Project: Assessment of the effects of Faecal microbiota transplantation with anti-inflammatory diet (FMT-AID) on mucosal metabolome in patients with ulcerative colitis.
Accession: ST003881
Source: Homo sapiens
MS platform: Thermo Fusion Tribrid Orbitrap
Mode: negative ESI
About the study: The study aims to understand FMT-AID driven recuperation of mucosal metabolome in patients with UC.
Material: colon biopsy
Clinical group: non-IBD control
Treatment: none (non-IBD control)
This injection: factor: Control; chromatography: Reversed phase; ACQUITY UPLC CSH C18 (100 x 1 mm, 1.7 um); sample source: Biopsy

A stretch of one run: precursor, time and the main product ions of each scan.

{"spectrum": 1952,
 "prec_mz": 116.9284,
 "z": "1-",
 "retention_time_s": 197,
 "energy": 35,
 "productMz": [99.9252, 116.9278],
 "rel_int": [98, 100]}

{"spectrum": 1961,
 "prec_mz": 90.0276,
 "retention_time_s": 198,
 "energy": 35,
 "productMz": [50.6133, 51.3358, 52.2010, 52.4948, 76.0174, 79.9219, 85.8448, 87.1408, 90.0272],
 "rel_int": [7, 8, 8, 9, 11, 8, 8, 8, 100]}

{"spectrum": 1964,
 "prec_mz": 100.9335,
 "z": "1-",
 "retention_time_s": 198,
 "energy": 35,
 "productMz": [54.6537, 66.4382, 75.5998],
 "rel_int": [96, 100, 92]}

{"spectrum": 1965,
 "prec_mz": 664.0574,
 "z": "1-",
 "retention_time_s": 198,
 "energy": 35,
 "productMz": [170.9435, 185.9545, 187.9700, 214.9334, 215.9411, 228.9475, 230.9521, 237.0193, 256.9677, 271.0073, 281.0089, 314.9966, 358.9861, 664.0534],
 "rel_int": [9, 5, 6, 28, 9, 8, 13, 22, 6, 8, 7, 39, 100, 17]}

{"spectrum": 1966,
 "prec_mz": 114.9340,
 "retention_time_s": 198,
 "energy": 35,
 "productMz": [56.8986, 78.9584, 97.9307, 114.9333],
 "rel_int": [5, 6, 89, 100]}

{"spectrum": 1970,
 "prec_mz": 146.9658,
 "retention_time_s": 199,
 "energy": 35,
 "productMz": [55.0659, 61.9878, 89.0237, 95.8933, 102.9312, 102.9480, 146.9653],
 "rel_int": [5, 100, 13, 4, 7, 9, 7]}

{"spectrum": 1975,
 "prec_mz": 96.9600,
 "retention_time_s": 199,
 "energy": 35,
 "productMz": [78.9584, 79.9567, 96.9595],
 "rel_int": [100, 13, 33]}

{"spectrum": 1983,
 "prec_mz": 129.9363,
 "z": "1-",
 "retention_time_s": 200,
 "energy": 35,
 "productMz": [61.9878, 67.0745, 85.0899, 88.0398, 109.1048],
 "rel_int": [100, 11, 10, 53, 11]}

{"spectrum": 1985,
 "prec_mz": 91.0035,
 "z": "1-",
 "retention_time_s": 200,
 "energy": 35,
 "productMz": [50.6773, 61.6831, 64.2075, 69.5881, 70.8277],
 "rel_int": [81, 86, 90, 100, 79]}

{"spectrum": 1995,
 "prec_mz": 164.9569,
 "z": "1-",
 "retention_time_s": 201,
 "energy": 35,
 "productMz": [78.9585, 96.9595, 96.9690, 108.9366, 120.9068, 136.9316],
 "rel_int": [90, 54, 100, 3, 4, 9]}

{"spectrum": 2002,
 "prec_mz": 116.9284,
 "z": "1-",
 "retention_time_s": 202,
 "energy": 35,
 "productMz": [99.9251, 116.9277],
 "rel_int": [100, 100]}

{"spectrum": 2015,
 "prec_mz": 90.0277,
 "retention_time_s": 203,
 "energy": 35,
 "productMz": [61.5344, 69.6207, 84.2163, 85.5778, 90.0272],
 "rel_int": [11, 10, 10, 9, 100]}

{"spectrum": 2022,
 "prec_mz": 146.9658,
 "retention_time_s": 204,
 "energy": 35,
 "productMz": [61.9878, 89.0238, 91.9610, 100.9326, 102.9311, 102.9480, 146.9648],
 "rel_int": [100, 10, 4, 5, 15, 15, 9]}

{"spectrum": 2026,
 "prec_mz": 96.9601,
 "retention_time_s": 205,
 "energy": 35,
 "productMz": [78.9585, 79.9568, 96.9595],
 "rel_int": [100, 11, 36]}

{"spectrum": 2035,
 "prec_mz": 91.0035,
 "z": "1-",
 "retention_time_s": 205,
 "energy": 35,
 "productMz": [50.3251, 50.3921, 67.5755, 73.3103, 76.1491, 81.9113],
 "rel_int": [100, 83, 98, 92, 81, 80]}

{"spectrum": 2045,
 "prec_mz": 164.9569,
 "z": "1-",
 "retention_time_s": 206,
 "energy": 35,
 "productMz": [78.9585, 96.9595, 96.9690, 108.9366, 120.9069, 136.9314],
 "rel_int": [85, 52, 100, 4, 3, 8]}

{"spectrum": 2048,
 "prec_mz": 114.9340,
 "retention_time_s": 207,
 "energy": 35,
 "productMz": [71.0132, 71.0345, 97.9307, 114.9333],
 "rel_int": [5, 5, 100, 95]}

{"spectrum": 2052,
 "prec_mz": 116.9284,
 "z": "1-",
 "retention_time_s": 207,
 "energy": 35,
 "productMz": [99.9251, 116.9278],
 "rel_int": [91, 100]}

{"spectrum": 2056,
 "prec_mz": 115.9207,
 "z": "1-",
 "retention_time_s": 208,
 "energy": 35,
 "productMz": [99.9251, 106.0942, 111.0242, 115.9200],
 "rel_int": [100, 4, 4, 85]}

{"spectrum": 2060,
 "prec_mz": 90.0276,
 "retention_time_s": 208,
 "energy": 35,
 "productMz": [52.5371, 58.8439, 70.8084, 73.8283, 90.0271],
 "rel_int": [9, 9, 9, 10, 100]}

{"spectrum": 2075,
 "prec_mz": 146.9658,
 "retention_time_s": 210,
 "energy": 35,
 "productMz": [55.0718, 59.9109, 61.9878, 69.9486, 89.0237, 100.9253, 102.9314, 102.9480, 146.9651],
 "rel_int": [3, 3, 100, 3, 14, 4, 9, 12, 6]}

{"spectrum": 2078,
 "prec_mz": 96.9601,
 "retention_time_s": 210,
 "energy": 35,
 "productMz": [78.9584, 79.9568, 96.9595],
 "rel_int": [100, 12, 33]}

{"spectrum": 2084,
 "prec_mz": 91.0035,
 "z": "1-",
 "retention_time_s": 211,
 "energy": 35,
 "productMz": [53.3427, 53.3572, 59.4450, 68.6018],
 "rel_int": [76, 100, 81, 92]}

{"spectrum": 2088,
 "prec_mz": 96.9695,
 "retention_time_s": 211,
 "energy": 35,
 "productMz": [78.9585, 79.9567, 96.9689],
 "rel_int": [100, 14, 11]}

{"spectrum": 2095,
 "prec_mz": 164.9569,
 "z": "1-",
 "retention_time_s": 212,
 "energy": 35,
 "productMz": [78.9584, 96.9595, 96.9689, 108.9367, 120.9068, 136.9316],
 "rel_int": [76, 52, 100, 5, 4, 9]}

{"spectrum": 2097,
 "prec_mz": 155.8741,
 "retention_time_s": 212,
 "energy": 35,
 "productMz": [63.8325, 77.9695, 79.0907, 79.2748, 80.5548, 155.8731],
 "rel_int": [7, 7, 6, 6, 7, 100]}

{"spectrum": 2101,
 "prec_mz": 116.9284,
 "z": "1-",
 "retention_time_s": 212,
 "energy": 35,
 "productMz": [99.9252, 116.9278],
 "rel_int": [95, 100]}

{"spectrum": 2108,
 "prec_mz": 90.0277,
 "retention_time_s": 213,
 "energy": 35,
 "productMz": [51.6549, 51.7613, 52.5404, 55.5310, 56.6257, 57.8871, 58.2827, 79.6682, 90.0272],
 "rel_int": [9, 9, 9, 10, 10, 9, 9, 10, 100]}

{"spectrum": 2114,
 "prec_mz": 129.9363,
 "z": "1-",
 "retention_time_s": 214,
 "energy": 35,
 "productMz": [61.9878, 88.0398, 101.1357, 115.8840],
 "rel_int": [100, 74, 11, 11]}

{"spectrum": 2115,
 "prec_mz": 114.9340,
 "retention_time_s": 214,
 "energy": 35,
 "productMz": [56.0287, 79.0378, 86.9880, 94.0304, 97.9307, 114.9333],
 "rel_int": [6, 6, 5, 6, 100, 99]}

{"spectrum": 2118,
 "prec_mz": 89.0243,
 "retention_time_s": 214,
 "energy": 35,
 "productMz": [87.0082, 89.0238],
 "rel_int": [2, 100]}

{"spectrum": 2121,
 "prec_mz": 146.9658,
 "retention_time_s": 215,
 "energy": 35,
 "productMz": [61.9878, 72.8840, 89.0237, 102.9311, 102.9480, 130.9882, 146.9649],
 "rel_int": [100, 4, 14, 10, 9, 3, 7]}

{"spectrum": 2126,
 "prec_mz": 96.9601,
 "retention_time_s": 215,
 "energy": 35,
 "productMz": [78.9584, 79.9568, 96.9595],
 "rel_int": [100, 12, 36]}

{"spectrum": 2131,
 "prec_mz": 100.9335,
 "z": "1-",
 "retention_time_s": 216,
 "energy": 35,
 "productMz": [54.4356, 56.9784, 71.3635, 75.4948, 79.0440],
 "rel_int": [100, 76, 77, 72, 83]}

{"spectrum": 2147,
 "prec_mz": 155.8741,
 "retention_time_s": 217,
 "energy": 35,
 "productMz": [60.0685, 86.8919, 121.1025, 131.1155, 144.8693, 155.8731],
 "rel_int": [7, 7, 7, 7, 8, 100]}

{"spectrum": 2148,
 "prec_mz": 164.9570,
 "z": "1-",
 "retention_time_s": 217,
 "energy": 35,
 "productMz": [78.9585, 96.9595, 96.9690, 108.9366, 120.9068, 136.9315],
 "rel_int": [77, 56, 100, 6, 4, 8]}

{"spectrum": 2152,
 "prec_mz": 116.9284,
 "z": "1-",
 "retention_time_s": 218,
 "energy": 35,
 "productMz": [99.9252, 116.9278],
 "rel_int": [96, 100]}

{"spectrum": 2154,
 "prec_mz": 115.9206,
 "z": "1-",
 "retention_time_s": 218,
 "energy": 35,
 "productMz": [66.0887, 72.0449, 98.0240, 99.9251, 115.9200],
 "rel_int": [3, 3, 6, 100, 80]}

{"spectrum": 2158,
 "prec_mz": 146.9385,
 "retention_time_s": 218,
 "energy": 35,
 "productMz": [61.9878, 89.0238, 102.9312, 102.9479],
 "rel_int": [100, 14, 10, 9]}

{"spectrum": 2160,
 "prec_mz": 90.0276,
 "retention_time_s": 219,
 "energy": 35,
 "productMz": [56.6121, 58.8762, 65.2698, 68.7492, 77.3661, 90.0272],
 "rel_int": [10, 8, 9, 10, 10, 100]}

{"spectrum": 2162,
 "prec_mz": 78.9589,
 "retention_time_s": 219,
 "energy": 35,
 "productMz": [54.4734, 63.6746, 66.5998, 68.4138, 78.9584],
 "rel_int": [11, 9, 8, 8, 100]}

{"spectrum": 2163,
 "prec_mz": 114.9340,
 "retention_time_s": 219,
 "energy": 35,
 "productMz": [67.0471, 71.0132, 97.9307, 114.9333],
 "rel_int": [6, 7, 96, 100]}

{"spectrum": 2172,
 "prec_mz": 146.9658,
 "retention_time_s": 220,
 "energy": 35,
 "productMz": [54.9286, 61.9878, 78.0352, 83.9137, 89.0236, 102.9314, 102.9479, 104.9706, 118.9657],
 "rel_int": [4, 100, 4, 4, 18, 12, 12, 4, 5]}

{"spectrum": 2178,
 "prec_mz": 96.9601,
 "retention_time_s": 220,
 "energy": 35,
 "productMz": [78.9584, 79.9567, 96.9595],
 "rel_int": [100, 13, 39]}

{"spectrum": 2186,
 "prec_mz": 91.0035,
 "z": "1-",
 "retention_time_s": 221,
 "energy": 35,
 "productMz": [51.4594, 58.4413, 63.2874, 72.8972],
 "rel_int": [95, 100, 86, 86]}

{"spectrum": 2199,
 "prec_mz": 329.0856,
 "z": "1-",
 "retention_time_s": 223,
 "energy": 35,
 "productMz": [61.9878, 78.9584, 79.0257, 87.0168, 96.9689, 102.9328, 146.9228, 192.9276, 240.8557, 251.2610],
 "rel_int": [100, 3, 2, 2, 3, 23, 11, 4, 2, 2]}

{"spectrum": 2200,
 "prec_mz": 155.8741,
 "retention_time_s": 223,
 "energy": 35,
 "productMz": [51.3311, 54.4733, 54.7055, 59.5977, 62.2074, 67.1566, 74.2418, 74.7673, 95.6260, 103.3291, 115.2596, 119.8417, 126.6203, 155.8732],
 "rel_int": [7, 7, 7, 7, 6, 6, 6, 8, 8, 7, 6, 7, 7, 100]}

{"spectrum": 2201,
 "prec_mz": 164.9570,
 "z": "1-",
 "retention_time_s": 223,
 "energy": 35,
 "productMz": [78.9585, 96.9594, 96.9690, 108.9367, 120.9065, 136.9315, 148.8146],
 "rel_int": [86, 55, 100, 6, 4, 11, 2]}

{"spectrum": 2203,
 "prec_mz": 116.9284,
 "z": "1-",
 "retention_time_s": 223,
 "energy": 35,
 "productMz": [99.9251, 116.9277],
 "rel_int": [92, 100]}

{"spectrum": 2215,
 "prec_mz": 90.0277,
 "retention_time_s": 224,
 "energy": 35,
 "productMz": [50.1939, 54.4549, 57.4332, 62.0632, 69.2559, 78.3540, 79.1054, 90.0272],
 "rel_int": [10, 10, 9, 11, 9, 11, 10, 100]}

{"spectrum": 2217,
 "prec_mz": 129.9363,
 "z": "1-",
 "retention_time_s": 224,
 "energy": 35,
 "productMz": [60.0988, 61.9878, 69.2158, 88.0399, 89.8041, 104.1962],
 "rel_int": [10, 100, 10, 56, 14, 10]}

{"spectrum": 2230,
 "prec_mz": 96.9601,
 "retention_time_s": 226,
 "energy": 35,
 "productMz": [78.9584, 79.9567, 96.9594],
 "rel_int": [100, 14, 37]}

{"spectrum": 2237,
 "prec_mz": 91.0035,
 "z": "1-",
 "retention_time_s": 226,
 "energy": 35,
 "productMz": [50.3248, 63.1062, 63.1080, 66.2986, 78.6344],
 "rel_int": [83, 82, 89, 75, 100]}

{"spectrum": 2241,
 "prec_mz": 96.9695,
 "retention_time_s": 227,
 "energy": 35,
 "productMz": [78.9584, 79.9567, 96.9689],
 "rel_int": [100, 12, 11]}

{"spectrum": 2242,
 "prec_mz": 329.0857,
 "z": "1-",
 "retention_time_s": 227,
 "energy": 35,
 "productMz": [61.9878, 78.9582, 80.0102, 102.9329, 130.9384, 146.9222, 159.8418, 192.9276, 215.2502, 239.1006],
 "rel_int": [100, 3, 2, 31, 3, 10, 2, 6, 3, 3]}

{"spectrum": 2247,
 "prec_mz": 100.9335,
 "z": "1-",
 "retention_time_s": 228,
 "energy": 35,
 "productMz": [58.0251, 72.0699, 77.0817],
 "rel_int": [100, 94, 88]}

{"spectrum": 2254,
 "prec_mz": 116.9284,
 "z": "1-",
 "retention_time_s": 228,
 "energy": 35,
 "productMz": [99.9251, 116.9278],
 "rel_int": [93, 100]}

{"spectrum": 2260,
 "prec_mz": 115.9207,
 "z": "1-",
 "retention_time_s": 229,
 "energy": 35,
 "productMz": [52.0707, 98.0242, 99.9251, 115.9200],
 "rel_int": [3, 6, 100, 98]}

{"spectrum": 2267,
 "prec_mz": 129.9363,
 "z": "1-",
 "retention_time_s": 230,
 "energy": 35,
 "productMz": [54.0515, 61.9878, 88.0398],
 "rel_int": [11, 100, 64]}

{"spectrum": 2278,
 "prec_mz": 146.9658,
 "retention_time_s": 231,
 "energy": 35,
 "productMz": [61.9878, 82.8748, 89.0237, 93.1183, 95.0516, 95.8767, 100.9254, 102.9311, 102.9479],
 "rel_int": [100, 6, 17, 6, 5, 6, 6, 13, 17]}

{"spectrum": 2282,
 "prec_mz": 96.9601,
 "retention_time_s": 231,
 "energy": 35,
 "productMz": [78.9584, 79.9568, 96.9595],
 "rel_int": [100, 13, 36]}

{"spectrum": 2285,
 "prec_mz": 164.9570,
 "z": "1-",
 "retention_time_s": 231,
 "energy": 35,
 "productMz": [78.9584, 90.9995, 96.9595, 96.9690, 108.9366, 120.9070, 123.8435, 136.9315],
 "rel_int": [85, 2, 50, 100, 5, 4, 2, 11]}

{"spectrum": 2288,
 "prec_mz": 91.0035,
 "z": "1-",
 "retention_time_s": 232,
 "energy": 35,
 "productMz": [52.1903, 55.7228, 58.5199, 77.3856, 79.0748, 80.2482, 82.3300],
 "rel_int": [100, 72, 77, 95, 75, 90, 79]}

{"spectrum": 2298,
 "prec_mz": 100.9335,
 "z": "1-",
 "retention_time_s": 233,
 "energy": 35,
 "productMz": [67.9792, 90.9474, 91.0476],
 "rel_int": [96, 100, 91]}

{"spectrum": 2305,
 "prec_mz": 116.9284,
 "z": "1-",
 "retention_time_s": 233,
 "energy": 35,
 "productMz": [99.9251, 116.9278],
 "rel_int": [98, 100]}

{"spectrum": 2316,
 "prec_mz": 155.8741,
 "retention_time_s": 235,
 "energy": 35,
 "productMz": [51.5002, 54.6914, 58.4821, 63.8004, 74.0076, 75.8493, 94.8374, 115.4179, 155.8731],
 "rel_int": [7, 8, 9, 10, 8, 9, 8, 11, 100]}

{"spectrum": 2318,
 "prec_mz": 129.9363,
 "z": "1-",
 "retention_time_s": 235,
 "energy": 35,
 "productMz": [61.9878, 65.0315, 75.9511, 88.0397, 100.9809, 113.0896],
 "rel_int": [100, 11, 12, 83, 11, 12]}

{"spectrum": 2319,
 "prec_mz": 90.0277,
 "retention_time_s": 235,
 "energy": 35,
 "productMz": [53.7318, 55.1022, 61.5351, 67.4058, 80.7536, 86.3971, 87.8299, 90.0271],
 "rel_int": [11, 11, 12, 11, 15, 11, 10, 100]}

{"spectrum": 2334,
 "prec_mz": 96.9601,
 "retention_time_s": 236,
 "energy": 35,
 "productMz": [78.9584, 79.9568, 96.9594],
 "rel_int": [100, 12, 37]}

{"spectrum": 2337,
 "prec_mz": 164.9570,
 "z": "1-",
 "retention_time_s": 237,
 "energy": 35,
 "productMz": [56.9299, 57.9979, 61.0911, 70.8783, 78.9584, 96.9595, 96.9690, 136.9312, 148.8111],
 "rel_int": [5, 5, 5, 4, 70, 48, 100, 11, 8]}

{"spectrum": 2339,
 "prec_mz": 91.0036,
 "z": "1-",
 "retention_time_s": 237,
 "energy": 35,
 "productMz": [59.5597, 60.5949, 60.7192, 64.7376, 66.7056, 68.9588, 72.0085, 72.1353, 77.3966, 80.4821],
 "rel_int": [84, 86, 91, 88, 84, 100, 91, 88, 96, 92]}

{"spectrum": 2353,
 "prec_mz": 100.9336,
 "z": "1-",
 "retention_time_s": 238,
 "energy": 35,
 "productMz": [53.1519, 56.8359, 57.8155, 61.2326, 76.8213, 96.4518],
 "rel_int": [99, 100, 99, 89, 95, 93]}

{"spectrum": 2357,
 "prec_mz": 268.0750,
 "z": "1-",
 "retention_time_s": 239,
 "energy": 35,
 "productMz": [92.0248, 93.0282, 126.0302, 135.0306, 136.0285, 136.0334, 268.0755],
 "rel_int": [5, 3, 2, 100, 13, 88, 93]}

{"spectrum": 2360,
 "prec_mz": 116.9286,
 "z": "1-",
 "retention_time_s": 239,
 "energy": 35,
 "productMz": [73.0289, 99.9251, 100.9252, 116.9277],
 "rel_int": [4, 86, 2, 100]}

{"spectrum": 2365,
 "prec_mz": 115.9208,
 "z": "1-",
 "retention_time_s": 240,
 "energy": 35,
 "productMz": [55.9652, 66.0991, 74.0241, 83.9301, 85.0318, 98.0239, 99.9251, 115.9200],
 "rel_int": [3, 2, 3, 4, 3, 7, 100, 98]}

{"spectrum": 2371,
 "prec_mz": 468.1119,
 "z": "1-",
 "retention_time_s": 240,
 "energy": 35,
 "productMz": [58.0878, 61.9878, 78.9583, 96.9690, 111.0192, 184.9844, 269.1736, 325.1735, 468.1082],
 "rel_int": [4, 100, 9, 18, 7, 38, 4, 5, 23]}

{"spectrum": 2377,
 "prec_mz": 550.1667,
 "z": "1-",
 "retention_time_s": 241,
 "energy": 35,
 "productMz": [133.0148, 135.0305, 150.0413, 267.0724, 282.0832],
 "rel_int": [3, 35, 48, 100, 65]}

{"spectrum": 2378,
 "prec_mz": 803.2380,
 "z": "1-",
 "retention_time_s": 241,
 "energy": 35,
 "productMz": [135.0304, 267.0724],
 "rel_int": [24, 100]}

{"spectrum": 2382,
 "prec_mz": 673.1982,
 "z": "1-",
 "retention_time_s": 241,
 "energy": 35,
 "productMz": [111.0192, 135.0304, 267.0722, 405.1130],
 "rel_int": [31, 36, 100, 23]}

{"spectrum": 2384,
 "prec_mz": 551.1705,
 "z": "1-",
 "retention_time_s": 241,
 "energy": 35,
 "productMz": [133.0148, 135.0304, 136.0274, 136.0337, 150.0412, 151.0382, 151.0446, 267.0723, 268.0758, 282.0831, 283.0865],
 "rel_int": [3, 53, 3, 15, 69, 6, 20, 100, 77, 64, 54]}

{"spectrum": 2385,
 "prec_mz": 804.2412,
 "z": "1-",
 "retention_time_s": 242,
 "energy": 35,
 "productMz": [135.0304, 136.0336, 267.0723, 268.0757],
 "rel_int": [30, 5, 100, 43]}

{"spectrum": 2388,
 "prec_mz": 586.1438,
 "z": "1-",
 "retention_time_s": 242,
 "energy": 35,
 "productMz": [135.0304, 150.0412, 267.0723, 282.0830, 303.0486, 318.0595],
 "rel_int": [3, 33, 24, 100, 3, 24]}

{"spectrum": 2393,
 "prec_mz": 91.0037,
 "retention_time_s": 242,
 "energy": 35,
 "productMz": [52.2073, 54.1950, 55.1274, 56.3470, 59.6734, 61.4850, 62.4011, 71.3676, 75.4553],
 "rel_int": [85, 88, 97, 91, 91, 100, 86, 95, 98]}

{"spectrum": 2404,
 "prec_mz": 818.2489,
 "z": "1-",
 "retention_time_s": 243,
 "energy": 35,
 "productMz": [135.0304, 150.0412, 267.0722, 282.0830, 550.1628],
 "rel_int": [23, 28, 100, 59, 4]}

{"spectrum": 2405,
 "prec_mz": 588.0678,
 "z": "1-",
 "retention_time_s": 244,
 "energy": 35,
 "productMz": [135.0304, 150.0412, 219.9662, 223.9626, 257.9820, 267.0722, 282.0830, 283.0861, 284.0879, 289.9724, 315.9870, 320.0563, 452.0247, 588.0640],
 "rel_int": [14, 39, 8, 4, 8, 28, 100, 6, 5, 6, 18, 20, 11, 29]}

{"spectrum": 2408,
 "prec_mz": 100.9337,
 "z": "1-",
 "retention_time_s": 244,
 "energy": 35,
 "productMz": [74.5398, 75.2008, 90.8763, 92.2534, 97.2844, 97.5415],
 "rel_int": [83, 100, 82, 82, 78, 95]}

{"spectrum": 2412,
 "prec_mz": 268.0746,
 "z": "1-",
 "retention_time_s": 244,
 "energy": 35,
 "productMz": [92.0248, 93.0282, 108.0197, 135.0305, 136.0277, 136.0337, 268.0757],
 "rel_int": [5, 3, 3, 100, 23, 96, 92]}

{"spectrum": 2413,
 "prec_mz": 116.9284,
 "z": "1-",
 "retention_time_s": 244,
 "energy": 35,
 "productMz": [73.0289, 99.9251, 116.9278],
 "rel_int": [3, 91, 100]}

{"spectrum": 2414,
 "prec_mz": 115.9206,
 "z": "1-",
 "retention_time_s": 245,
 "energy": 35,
 "productMz": [57.0588, 59.9071, 98.0239, 99.9251, 104.9077, 115.9199],
 "rel_int": [2, 2, 5, 100, 2, 92]}

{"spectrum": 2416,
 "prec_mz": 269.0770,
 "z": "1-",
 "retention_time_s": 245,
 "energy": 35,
 "productMz": [92.0247, 108.0195, 135.0304, 136.0273, 136.0336, 137.0301, 137.0349, 269.0772],
 "rel_int": [5, 3, 100, 7, 34, 3, 17, 71]}

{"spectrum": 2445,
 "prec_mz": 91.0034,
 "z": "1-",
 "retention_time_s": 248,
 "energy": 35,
 "productMz": [50.3096, 56.0086, 66.3052, 68.5863, 78.4830, 79.6306],
 "rel_int": [76, 80, 96, 82, 95, 100]}
